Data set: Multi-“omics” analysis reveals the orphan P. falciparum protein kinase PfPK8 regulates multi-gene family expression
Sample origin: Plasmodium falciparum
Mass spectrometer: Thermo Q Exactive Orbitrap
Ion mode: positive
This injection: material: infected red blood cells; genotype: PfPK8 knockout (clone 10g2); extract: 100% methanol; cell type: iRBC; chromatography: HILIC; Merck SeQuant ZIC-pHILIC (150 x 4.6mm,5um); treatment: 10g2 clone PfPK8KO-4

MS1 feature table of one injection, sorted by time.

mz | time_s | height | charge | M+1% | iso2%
510.391 | 285 | 8.0e5 | - | - | -
157.086 | 285 | 5.7e5 | - | - | -
217.107 | 285 | 5.0e5 | - | - | -
468.343 | 285 | 4.3e5 | - | - | -
234.133 | 286 | 7.2e5 | - | - | -
452.313 | 286 | 6.9e5 | - | - | -
199.096 | 286 | 6.8e5 | - | - | -
175.096 | 286 | 6.2e5 | - | - | -
482.325 | 286 | 5.0e5 | - | - | -
755.541 | 286 | 3.6e5 | - | - | -
245.186 | 286 | 2.7e5 | - | - | -
482.360 | 287 | 1.3e6 | - | - | -
87.176 | 287 | 1.3e6 | - | - | -
671.923 | 287 | 1.2e6 | - | - | -
761.204 | 287 | 7.4e5 | - | - | -
729.583 | 287 | 3.7e5 | - | - | -
183.101 | 287 | 2.8e5 | - | - | -
87.063 | 287 | 2.7e5 | - | - | -
215.175 | 288 | 1.2e6 | - | - | -
410.239 | 288 | 1.1e6 | - | - | -
598.419 | 288 | 1.1e6 | - | - | -
348.257 | 288 | 1.0e6 | - | - | -
597.433 | 288 | 9.5e5 | - | - | -
185.081 | 288 | 8.5e5 | - | - | -
662.718 | 288 | 8.4e5 | - | - | -
239.139 | 288 | 8.2e5 | - | - | -
355.223 | 288 | 7.8e5 | - | - | -
171.149 | 288 | 3.2e5 | - | - | -
500.271 | 289 | 1.2e6 | - | - | -
299.712 | 289 | 1.1e6 | - | - | -
412.304 | 289 | 9.3e5 | - | - | -
339.252 | 289 | 7.3e5 | - | - | -
244.154 | 290 | 1.2e6 | - | - | -
256.639 | 290 | 1.1e6 | - | - | -
232.154 | 290 | 8.3e5 | - | - | -
336.179 | 290 | 7.7e5 | - | - | -
344.227 | 290 | 7.6e5 | - | - | -
218.138 | 290 | 7.5e5 | - | - | -
124.087 | 290 | 7.0e5 | - | - | -
161.081 | 290 | 6.3e5 | - | - | -
143.070 | 290 | 5.6e5 | - | - | -
705.583 | 291 | 1.3e6 | - | - | -
87.511 | 291 | 1.2e6 | - | - | -
442.266 | 291 | 1.1e6 | - | - | -
86.066 | 291 | 9.3e5 | - | - | -
520.240 | 291 | 8.7e5 | - | - | -
359.217 | 291 | 8.5e5 | - | - | -
419.213 | 291 | 4.2e5 | - | - | -
190.395 | 291 | 4.0e5 | - | - | -
169.086 | 291 | 3.9e5 | - | - | -
173.081 | 291 | 3.3e5 | - | - | -
798.601 | 292 | 9.4e5 | - | - | -
689.557 | 292 | 4.2e5 | - | - | -
608.524 | 293 | 1.2e6 | - | - | -
100.075 | 293 | 7.9e5 | - | - | -
86.952 | 293 | 7.4e5 | - | - | -
758.642 | 293 | 4.2e5 | - | - | -
198.076 | 293 | 3.9e5 | - | - | -
759.644 | 293 | 3.7e5 | - | - | -
89.842 | 293 | 3.5e5 | - | - | -
203.139 | 294 | 1.0e6 | - | - | -
86.066 | 294 | 9.7e5 | - | - | -
245.149 | 294 | 8.6e5 | - | - | -
231.170 | 294 | 8.4e5 | - | - | -
764.529 | 294 | 7.1e5 | - | - | -
822.600 | 294 | 6.4e5 | - | - | -
184.074 | 294 | 5.4e5 | - | - | -
267.268 | 294 | 3.6e5 | - | - | -
184.067 | 294 | 3.3e5 | - | - | -
87.063 | 294 | 2.7e5 | - | - | -
462.349 | 295 | 1.3e6 | 2 | 69 | -
87.176 | 295 | 1.3e6 | - | - | -
738.507 | 295 | 1.1e6 | - | - | -
708.544 | 295 | 7.6e5 | - | - | -
144.982 | 295 | 7.1e5 | - | - | -
691.509 | 295 | 6.4e5 | - | - | -
815.631 | 295 | 3.5e5 | - | - | -
835.225 | 295 | 3.3e5 | - | - | -
280.264 | 295 | 2.6e5 | - | - | -
89.954 | 295 | 2.1e5 | - | - | -
171.113 | 296 | 1.1e6 | - | - | -
283.282 | 297 | 1.3e6 | - | - | -
611.544 | 297 | 1.3e6 | - | - | -
684.203 | 297 | 6.6e5 | - | - | -
190.107 | 298 | 3.0e5 | - | - | -
214.090 | 298 | 2.5e5 | - | - | -
104.070 | 298 | 2.4e5 | - | - | -
729.525 | 299 | 6.3e5 | - | - | -
239.237 | 299 | 6.0e5 | - | - | -
177.127 | 299 | 3.0e5 | - | - | -
403.198 | 299 | 2.8e5 | - | - | -
342.309 | 300 | 8.0e5 | - | - | -
632.524 | 300 | 8.0e5 | - | - | -
761.735 | 301 | 1.1e6 | - | - | -
392.287 | 301 | 1.0e6 | - | - | -
86.066 | 301 | 8.2e5 | - | - | -
86.952 | 301 | 6.2e5 | - | - | -
793.558 | 301 | 6.1e5 | - | - | -
171.149 | 301 | 3.5e5 | - | - | -
690.505 | 302 | 1.1e6 | - | - | -
722.560 | 302 | 7.8e5 | - | - | -
661.560 | 302 | 6.6e5 | - | - | -
627.577 | 302 | 6.5e5 | - | - | -
907.262 | 302 | 6.3e5 | - | - | -
613.167 | 302 | 2.8e5 | - | - | -
816.639 | 303 | 5.1e5 | - | - | -
310.139 | 303 | 2.6e5 | - | - | -
247.166 | 304 | 1.2e6 | - | - | -
195.101 | 304 | 9.6e5 | - | - | -
598.540 | 304 | 7.0e5 | - | - | -
832.239 | 304 | 5.6e5 | - | - | -
87.847 | 304 | 4.0e5 | - | - | -
615.572 | 304 | 2.9e5 | - | - | -
161.096 | 304 | 2.1e5 | - | - | -
1058.284 | 305 | 6.7e5 | - | - | -
214.090 | 305 | 3.4e5 | - | - | -
381.297 | 305 | 3.0e5 | - | - | -
193.600 | 305 | 2.9e5 | - | - | -
734.639 | 306 | 4.2e5 | - | - | -
648.628 | 307 | 8.2e5 | - | - | -
803.634 | 307 | 5.5e5 | - | - | -
759.501 | 307 | 3.7e5 | - | - | -
298.274 | 307 | 3.0e5 | - | - | -
612.174 | 307 | 2.6e5 | - | - | -
132.102 | 308 | 9.9e5 | - | - | -
522.356 | 308 | 2.5e5 | - | - | -
760.772 | 309 | 1.2e6 | - | - | -
584.525 | 309 | 1.1e6 | 1 | 50 | -
662.570 | 309 | 9.8e5 | - | - | -
86.066 | 309 | 8.7e5 | - | - | -
983.267 | 309 | 8.3e5 | - | - | -
1203.332 | 309 | 8.1e5 | - | - | -
788.460 | 309 | 7.3e5 | - | - | -
685.202 | 309 | 5.8e5 | - | - | -
832.585 | 309 | 5.6e5 | - | - | -
538.519 | 309 | 4.6e5 | - | - | -
706.596 | 309 | 3.6e5 | - | - | -
691.509 | 309 | 3.0e5 | - | - | -
434.244 | 309 | 2.4e5 | - | - | -
195.123 | 310 | 8.5e5 | - | - | -
269.161 | 310 | 7.3e5 | - | - | -
350.316 | 310 | 7.3e5 | - | - | -
624.556 | 310 | 5.9e5 | - | - | -
130.050 | 310 | 5.3e5 | - | - | -
111.044 | 310 | 4.9e5 | - | - | -
166.050 | 310 | 4.4e5 | - | - | -
733.615 | 310 | 3.7e5 | - | - | -
796.583 | 310 | 1.2e6 | - | - | -
87.847 | 310 | 5.7e5 | - | - | -
793.560 | 310 | 3.1e5 | - | - | -
104.070 | 310 | 3.0e5 | - | - | -
369.241 | 310 | 3.0e5 | - | - | -
87.511 | 311 | 1.1e6 | - | - | -
1056.288 | 311 | 1.0e6 | - | - | -
578.522 | 311 | 6.1e5 | - | - | -
609.528 | 311 | 5.8e5 | - | - | -
658.540 | 311 | 5.7e5 | - | - | -
239.237 | 311 | 3.2e5 | - | - | -
197.152 | 311 | 2.5e5 | - | - | -
337.679 | 312 | 6.2e5 | - | - | -
650.642 | 312 | 3.2e5 | - | - | -
171.101 | 312 | 2.6e5 | - | - | -
797.587 | 313 | 6.9e5 | - | - | -
603.534 | 313 | 5.2e5 | - | - | -
801.618 | 313 | 2.8e5 | - | - | -
1205.324 | 314 | 7.4e5 | - | - | -
353.266 | 314 | 5.8e5 | - | - | -
349.265 | 315 | 9.3e5 | - | - | -
686.571 | 315 | 6.1e5 | - | - | -
212.121 | 315 | 5.1e5 | - | - | -
344.201 | 316 | 5.5e5 | - | - | -
909.248 | 316 | 5.3e5 | - | - | -
538.520 | 316 | 2.9e5 | - | - | -
767.541 | 317 | 1.2e6 | - | - | -
611.183 | 317 | 2.8e5 | - | - | -
314.277 | 318 | 8.7e5 | - | - | -
626.571 | 319 | 1.3e6 | - | - | -
348.772 | 319 | 1.1e6 | - | - | -
1204.328 | 319 | 7.7e5 | - | - | -
906.258 | 319 | 6.2e5 | - | - | -
87.176 | 320 | 1.3e6 | - | - | -
86.066 | 320 | 8.4e5 | - | - | -
213.098 | 320 | 7.1e5 | - | - | -
349.767 | 320 | 6.8e5 | - | - | -
86.952 | 320 | 6.4e5 | - | - | -
822.602 | 320 | 5.9e5 | - | - | -
339.345 | 320 | 5.7e5 | - | - | -
833.239 | 320 | 3.4e5 | - | - | -
214.090 | 320 | 3.4e5 | - | - | -
664.585 | 320 | 3.4e5 | - | - | -
735.641 | 320 | 2.9e5 | - | - | -
434.244 | 320 | 2.6e5 | - | - | -
146.980 | 320 | 2.6e5 | - | - | -
85.842 | 320 | 2.2e5 | - | - | -
760.702 | 321 | 1.2e6 | - | - | -
1054.296 | 321 | 9.0e5 | - | - | -
146.081 | 321 | 7.2e5 | - | - | -
896.770 | 321 | 4.8e5 | - | - | -
381.298 | 321 | 4.5e5 | - | - | -
333.290 | 321 | 3.0e5 | - | - | -
